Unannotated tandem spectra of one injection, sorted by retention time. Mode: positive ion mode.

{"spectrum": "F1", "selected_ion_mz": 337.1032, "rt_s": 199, "msms": [[293.1021, 100], [208.0986, 96], [335.2352, 96], [169.1640, 89], [131.0492, 87], [205.0457, 87], [227.0323, 87], [245.1079, 87], [190.0749, 85], [214.0371, 85], [175.1470, 80], [263.1254, 78], [255.0980, 76], [298.0952, 76], [264.0937, 74], [250.1073, 72], [276.1329, 72], [321.9900, 70], [331.1970, 70], [212.0984, 67], [214.1158, 67], [233.1141, 67], [237.0972, 67], [177.0570, 65], [266.0955, 65], [185.1338, 63], [188.8853, 63], [236.1129, 63]]}

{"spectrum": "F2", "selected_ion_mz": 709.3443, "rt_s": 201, "msms": [[511.2691, 100], [493.2545, 38], [547.2868, 32], [706.3889, 30], [529.2767, 29], [207.0621, 28], [163.0750, 19], [707.4008, 19], [171.1145, 18], [707.2992, 18], [176.0699, 17], [495.2720, 16], [512.2642, 16], [706.3069, 16], [235.1352, 16], [345.1981, 15], [191.0682, 15], [273.1495, 14], [159.1126, 14], [197.1384, 14], [355.1238, 14], [465.2664, 14], [133.0693, 13], [269.1872, 13], [548.2948, 13], [149.0950, 13], [309.1805, 13], [201.1277, 13]]}

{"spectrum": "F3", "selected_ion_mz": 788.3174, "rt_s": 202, "msms": [[224.1053, 100], [242.1168, 99], [243.1233, 19], [225.1102, 14], [105.0323, 13], [223.0933, 11], [127.0434, 9], [176.0678, 9], [183.0652, 7], [786.2844, 6], [163.0377, 5], [177.0503, 5], [337.1073, 5], [788.3117, 5], [385.1571, 5], [785.2630, 4], [134.0589, 4], [785.2272, 4], [582.1968, 4], [173.0809, 4], [244.1198, 4], [207.0650, 4], [152.0672, 4], [404.1644, 4], [405.1760, 4], [784.2617, 4], [419.2046, 3], [498.2826, 3]]}

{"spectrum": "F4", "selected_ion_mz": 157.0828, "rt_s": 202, "msms": [[157.0841, 100], [116.0291, 5], [142.9791, 5], [132.0454, 5], [133.0588, 5], [117.0701, 4], [143.9810, 4], [119.0821, 4], [124.9991, 4], [142.0766, 3], [146.0295, 3]]}

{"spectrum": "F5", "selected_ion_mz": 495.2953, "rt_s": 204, "msms": [[495.2960, 100], [435.2704, 99], [231.0997, 43], [391.2507, 41], [493.1769, 29], [145.1043, 26], [436.2660, 24], [189.0885, 23], [249.1172, 21], [199.1502, 21], [399.2510, 21], [373.2390, 21], [393.1567, 20], [271.1662, 20], [245.1577, 19], [133.1018, 18], [173.1324, 18], [355.2206, 17], [189.0546, 17], [392.2422, 16], [237.1600, 16], [347.1874, 16], [127.0384, 15], [185.1349, 15], [387.2570, 15], [175.0370, 14], [356.2206, 14], [375.1942, 14]]}

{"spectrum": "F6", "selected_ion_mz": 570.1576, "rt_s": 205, "msms": [[404.0932, 100], [552.1460, 78], [567.2395, 45], [177.0320, 31], [226.0525, 29], [147.0429, 27], [275.0495, 27], [553.1484, 21], [405.0963, 19], [568.2455, 16], [179.0492, 14], [119.0489, 11], [406.0927, 10], [176.0719, 10], [570.1537, 10], [207.0652, 7], [227.0525, 7], [127.0376, 6], [554.1511, 6], [306.0744, 6], [180.0463, 6], [231.0436, 5], [507.2264, 5], [329.0636, 5], [289.0536, 4], [568.1022, 4], [148.0463, 4], [245.0612, 4]]}

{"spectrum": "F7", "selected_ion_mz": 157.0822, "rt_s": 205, "msms": [[157.0830, 100], [146.0172, 13], [138.0598, 8], [116.9761, 6], [127.1278, 6], [125.0594, 6], [125.0017, 6], [135.9438, 5], [139.1141, 5], [130.0662, 5]]}

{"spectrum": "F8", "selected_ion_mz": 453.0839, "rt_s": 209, "msms": [[203.0693, 100], [245.0787, 45], [204.0743, 16], [175.0384, 14], [187.0374, 10], [246.0807, 5], [453.0775, 4], [161.0611, 3], [411.2162, 2], [176.0414, 2], [437.1852, 2], [188.0389, 2], [215.1064, 2], [393.2004, 2], [189.1252, 1], [303.1690, 1], [95.0099, 1], [409.2114, 1], [451.2372, 1], [147.0430, 1], [161.1298, 1], [175.0689, 1], [131.0485, 1], [412.2216, 1]]}

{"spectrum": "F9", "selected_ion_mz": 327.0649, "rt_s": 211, "msms": [[327.0652, 100], [265.0811, 88], [325.1007, 11], [307.0919, 8], [266.0900, 8], [201.0536, 7], [293.0528, 7], [237.1121, 6], [247.0793, 6], [211.0793, 6], [325.2339, 6], [293.0896, 6], [325.2048, 6], [201.1601, 5], [267.0523, 5], [284.0949, 5], [219.1744, 5], [239.0666, 4], [297.1107, 4], [222.0673, 4], [238.1053, 4], [325.0412, 4], [109.0320, 4], [161.1355, 4], [165.0627, 4], [217.0561, 4], [299.1192, 4], [129.0583, 4]]}

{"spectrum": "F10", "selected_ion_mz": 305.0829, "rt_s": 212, "msms": [[243.1019, 100], [189.0539, 43], [255.1001, 19], [244.1003, 18], [203.0693, 11], [131.0545, 10], [287.0692, 9], [199.0587, 7], [190.0573, 6], [245.0883, 6], [95.9077, 6], [173.0563, 6], [187.0395, 6], [103.0205, 5], [175.0409, 5], [235.0450, 5], [242.0816, 5], [248.0880, 5], [201.0522, 5], [215.0899, 5], [271.0974, 5], [205.0366, 4], [220.0638, 4], [222.0701, 4], [159.0397, 4], [216.0257, 4], [145.0911, 4], [259.0996, 4]]}

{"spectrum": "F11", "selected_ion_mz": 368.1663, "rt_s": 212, "msms": [[368.1661, 100], [359.1574, 30], [121.0986, 10], [350.1504, 9], [145.0502, 7], [85.0266, 7], [207.0658, 7], [341.1523, 6], [237.0235, 6], [81.0321, 5], [259.0547, 5], [358.1470, 5], [201.0137, 5], [328.1555, 5], [93.0686, 4], [97.0260, 4], [354.1028, 4], [337.1440, 4], [269.1184, 4], [325.6579, 4], [170.9936, 4], [358.6775, 4], [303.1289, 4], [334.1165, 4], [149.0922, 3], [158.9952, 3], [353.1642, 3], [123.0846, 3]]}

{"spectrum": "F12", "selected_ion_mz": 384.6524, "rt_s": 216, "msms": [[105.0324, 100], [383.0761, 26], [384.6568, 20], [106.0353, 5], [363.1390, 4], [123.1153, 4], [314.1134, 4], [331.1320, 3], [349.1477, 3], [305.1057, 3], [228.1032, 3], [376.1412, 2], [197.1343, 2], [367.1459, 2], [321.0338, 2], [169.1310, 2], [121.0984, 2], [186.1441, 2], [258.0882, 2], [125.0581, 2], [140.0576, 2], [359.0911, 2], [99.0419, 2], [283.0511, 2], [362.0622, 2], [134.1080, 2], [169.1015, 2], [137.0949, 2]]}

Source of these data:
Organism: Citrus sinensis
MS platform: maXis 4G
Preparation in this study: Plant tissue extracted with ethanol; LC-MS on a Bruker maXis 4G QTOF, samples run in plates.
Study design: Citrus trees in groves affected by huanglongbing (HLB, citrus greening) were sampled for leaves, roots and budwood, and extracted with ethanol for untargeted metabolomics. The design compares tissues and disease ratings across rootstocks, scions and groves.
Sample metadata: strain: Valencia; hlb disease rating: 5; material: Leaf; genotype: rootstock: Swingle
Study: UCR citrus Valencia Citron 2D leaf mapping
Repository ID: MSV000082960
